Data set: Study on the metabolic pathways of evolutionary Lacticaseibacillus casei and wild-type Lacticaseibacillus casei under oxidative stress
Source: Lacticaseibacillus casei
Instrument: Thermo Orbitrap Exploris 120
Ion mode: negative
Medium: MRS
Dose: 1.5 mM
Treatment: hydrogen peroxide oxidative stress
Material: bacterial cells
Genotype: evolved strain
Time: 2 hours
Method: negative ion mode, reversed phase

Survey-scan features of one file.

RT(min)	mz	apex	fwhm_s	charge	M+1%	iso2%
0.57	717.0038	7.4e5	2	-	-	-
0.57	832.7952	6.8e5	1	-	-	-
0.57	722.8264	6.5e5	1	-	-	-
0.57	525.9470	6.2e5	1	-	-	-
0.57	244.0318	6.2e5	2	-	-	-
0.57	868.9530	6.0e5	2	-	-	-
0.57	714.8415	5.8e5	1	-	-	-
0.57	888.8647	5.7e5	1	-	-	-
0.57	748.8334	5.5e5	1	-	-	-
0.57	794.8676	5.3e5	1	-	-	-
0.57	738.8003	5.1e5	2	-	-	-
0.57	876.8209	4.9e5	1	-	-	-
0.57	661.9223	4.7e5	1	-	-	-
0.57	229.0596	4.5e5	2	-	-	-
0.58	432.8572	3.3e6	2	-	-	-
0.58	652.7938	3.1e6	2	-	-	-
0.58	720.7813	3.0e6	2	-	-	-
0.58	196.9471	2.9e6	2	-	-	-
0.58	584.8064	2.2e6	2	-	-	-
0.58	856.7563	2.0e6	1	1	22	30
0.58	764.9262	1.6e6	2	-	-	-
0.58	696.9385	1.5e6	2	-	-	-
0.58	516.8189	1.4e6	2	-	-	-
0.58	628.9512	1.4e6	2	-	-	-
0.58	924.7440	1.3e6	1	-	-	-
0.58	872.7306	1.1e6	1	-	-	-
0.58	560.9638	1.1e6	2	-	-	-
0.58	804.7429	1.0e6	2	-	-	-
0.58	434.8551	9.2e5	2	-	-	-
0.58	736.7557	8.5e5	2	-	-	-
0.58	730.8143	8.4e5	1	-	-	-
0.58	790.7676	8.3e5	2	-	-	-
0.58	586.8049	7.8e5	1	-	-	-
0.58	282.9066	7.6e5	2	-	-	-
0.58	940.7171	7.5e5	1	-	-	-
0.58	509.9732	6.8e5	2	-	-	-
0.58	780.9016	6.3e5	2	-	-	-
0.58	814.7754	6.2e5	1	-	-	-
0.58	848.8902	5.5e5	1	-	-	-
0.58	395.9807	5.2e5	2	-	-	-
0.58	960.7828	5.0e5	1	-	-	-
0.58	518.8172	4.8e5	1	-	-	-
0.58	644.9249	4.5e5	1	-	-	-
0.58	477.0022	2.9e6	3	1	17	-
0.58	364.8698	2.3e6	2	-	-	-
0.58	409.0146	2.1e6	2	1	14	16
0.58	492.9764	8.9e5	2	-	-	-
0.58	403.1451	8.4e5	3	-	-	-
0.58	448.8314	7.1e5	2	-	-	-
0.58	238.0237	6.6e5	3	-	-	-
0.58	712.9123	6.4e5	2	-	-	-
0.58	366.8677	5.1e5	1	-	-	-
0.58	347.2161	4.5e5	3	-	-	-
0.59	390.9014	3.6e6	1	-	-	-
0.59	506.8109	3.4e6	1	-	-	-
0.59	131.0826	3.2e6	3	-	-	-
0.59	542.8504	3.0e6	1	-	-	-
0.59	574.7984	2.6e6	1	-	-	-
0.59	626.8117	2.1e6	1	-	-	-
0.59	642.7855	2.0e6	1	-	-	-
0.59	458.8889	1.9e6	1	-	-	-
0.59	648.7939	1.6e6	1	-	-	-
0.59	610.8383	1.2e6	1	-	-	-
0.59	664.7678	1.2e6	1	-	-	-
0.59	534.9817	1.1e6	1	-	-	-
0.59	618.9436	1.1e6	1	-	-	-
0.59	550.9555	1.1e6	1	-	-	-
0.59	602.9703	1.0e6	1	-	-	-
0.59	658.7597	9.3e5	1	-	-	-
0.59	526.8763	8.5e5	1	-	-	-
0.59	341.0272	8.0e5	2	-	-	-
0.59	424.8477	7.5e5	1	-	-	-
0.59	492.8352	6.9e5	1	-	-	-
0.59	576.7971	5.6e5	1	-	-	-
0.59	564.8330	5.6e5	1	-	-	-
0.59	259.0640	4.6e5	2	-	-	-
0.59	600.7823	4.5e5	2	-	-	-
0.59	361.0507	2.6e6	2	-	-	-
0.59	438.8233	2.5e6	1	-	-	-
0.59	377.0247	2.3e6	2	-	-	-
0.59	335.1574	2.0e6	2	-	-	-
0.59	458.8471	1.9e6	1	-	-	-
0.59	474.8210	1.9e6	1	-	-	-
0.59	370.8356	1.7e6	1	-	-	-
0.59	445.0123	1.6e6	1	-	-	-
0.59	300.9321	1.5e6	1	-	-	-
0.59	466.9942	1.4e6	1	-	-	-
0.59	429.0381	1.4e6	1	-	-	-
0.59	542.8088	1.3e6	1	-	-	-
0.59	186.9391	1.3e6	2	-	-	-
0.59	564.7906	1.3e6	1	-	-	-
0.59	307.9979	1.2e6	1	-	-	-
0.59	513.0004	1.2e6	1	-	-	-
0.59	496.8025	1.0e6	1	-	-	-
0.59	391.9589	9.5e5	1	-	-	-
0.59	460.9863	9.3e5	1	-	-	-
0.59	480.8291	9.3e5	1	-	-	-
0.59	272.8981	9.0e5	1	-	-	-
0.59	356.8597	8.7e5	1	-	-	-
0.59	412.8414	8.5e5	1	-	-	-
0.59	383.0326	8.1e5	1	-	-	-
0.59	399.0068	7.5e5	1	-	-	-
0.59	340.8855	7.2e5	1	-	-	-
0.59	528.9749	7.1e5	1	-	-	-
0.59	323.9715	6.9e5	1	-	-	-
0.59	288.8723	6.8e5	1	-	-	-
0.59	375.9851	6.7e5	1	-	-	-
0.59	274.0212	6.6e5	1	-	-	-
0.59	459.9462	5.9e5	1	-	-	-
0.60	368.8773	2.9e6	1	-	-	-
0.60	390.8594	2.8e6	1	-	-	-
0.60	178.0722	2.3e6	1	-	-	-
0.60	352.9034	2.2e6	1	-	-	-
0.60	221.9997	1.8e6	1	-	-	-
0.60	309.0375	1.8e6	1	-	-	-
0.60	406.8335	1.7e6	1	-	-	-
0.60	306.8981	1.7e6	1	-	-	-
0.60	442.8310	1.5e6	1	-	-	-
0.60	322.8722	1.4e6	1	-	-	-
0.60	187.9968	1.4e6	1	-	-	-
0.60	240.0103	1.0e6	1	-	-	-
0.60	214.9340	1.0e6	1	-	-	-
0.60	481.0100	8.1e5	1	-	-	-
0.60	496.9841	7.9e5	1	-	-	-
0.60	344.8538	7.4e5	1	-	-	-
0.60	282.8794	6.6e5	1	-	-	-
0.60	267.0213	6.0e5	1	-	-	-
0.60	215.0078	5.8e5	1	-	-	-
0.60	251.0053	3.0e6	1	-	-	-
0.60	273.9711	2.2e6	1	-	-	-
0.60	291.9819	1.5e6	1	-	-	-
0.60	266.9054	1.4e6	1	-	-	-
0.60	420.8488	1.3e6	1	-	-	-
0.60	413.0225	1.2e6	1	-	-	-
0.60	428.9965	1.1e6	1	-	-	-
0.60	426.8569	1.1e6	1	-	-	-
0.60	407.0145	9.2e5	1	-	-	-
0.60	266.9794	8.3e5	2	-	-	-
0.60	386.9391	6.1e5	3	-	-	-
0.60	304.8615	5.0e5	1	-	-	-
0.61	391.0403	3.6e6	1	-	-	-
0.61	456.8465	3.4e6	1	-	-	-
0.61	472.8206	3.3e6	1	-	-	-
0.61	202.0834	2.9e6	1	-	-	-
0.61	489.0174	2.6e6	1	-	-	-
0.61	74.0248	2.2e6	1	-	-	-
0.61	161.0569	2.0e6	1	-	-	-
0.61	510.9995	1.6e6	1	-	-	-
0.61	202.0123	1.2e6	1	-	-	-
0.61	188.0678	1.1e6	2	-	-	-
0.61	526.9735	1.0e6	1	-	-	-
0.61	214.8920	1.0e6	1	-	-	-
0.61	102.9569	9.4e5	1	-	-	-
0.61	114.0197	7.6e5	1	-	-	-
0.61	368.8354	7.3e5	1	-	-	-
0.61	433.1340	5.2e5	1	-	-	-
0.61	250.0933	3.5e6	2	-	-	-
0.61	363.9817	3.2e6	1	-	-	-
0.61	229.0232	3.0e6	1	-	-	-
0.61	548.8157	3.0e6	1	-	-	-
0.61	369.0582	2.9e6	1	-	-	-
0.61	205.0830	2.7e6	1	-	-	-
0.61	586.9945	2.6e6	1	-	-	-
0.61	293.0992	2.4e6	2	-	-	-
0.61	154.9283	2.4e6	2	-	-	-
0.61	652.8002	2.0e6	1	-	-	-
0.61	668.7736	1.9e6	1	-	-	-
0.61	264.1091	1.5e6	1	-	-	-
0.61	319.1262	1.4e6	1	-	-	-
0.61	236.0777	1.4e6	1	-	-	-
0.61	711.2201	1.3e6	2	-	-	-
0.61	232.0941	1.3e6	2	-	-	-
0.61	115.0037	1.1e6	1	-	-	-
0.61	160.0617	6.6e5	2	-	-	-
0.61	237.0552	6.4e5	3	-	-	-
0.62	128.0353	3.3e6	2	-	-	-
0.62	391.0762	3.1e6	3	-	-	-
0.62	292.0723	2.6e6	2	-	-	-
0.62	102.0561	2.5e6	2	-	-	-
0.62	246.0732	2.4e6	3	-	-	-
0.62	386.1304	2.4e6	2	-	-	-
0.62	565.0123	2.3e6	2	-	-	-
0.62	242.0801	2.0e6	2	-	-	-
0.62	124.0074	1.9e6	2	-	-	-
0.62	175.0725	1.8e6	2	-	-	-
0.62	287.0288	1.6e6	3	-	-	-
0.62	646.7918	1.6e6	4	-	-	-
0.62	392.0598	1.6e6	2	-	-	-
0.62	296.8953	1.5e6	1	-	-	-
0.62	176.0566	1.4e6	3	-	-	-
0.62	572.0083	1.4e6	1	-	-	-
0.62	558.0614	1.3e6	1	-	-	-
0.62	494.9690	1.3e6	1	-	-	-
0.62	216.0297	1.0e6	3	-	-	-
0.62	162.0409	9.6e5	1	-	-	-
0.62	669.9856	9.1e5	2	-	-	-
0.62	156.9254	8.8e5	1	-	-	-
0.62	300.0603	8.3e5	1	-	-	-
0.62	474.1468	6.6e5	1	-	-	-
0.62	272.0653	2.3e6	2	-	-	-
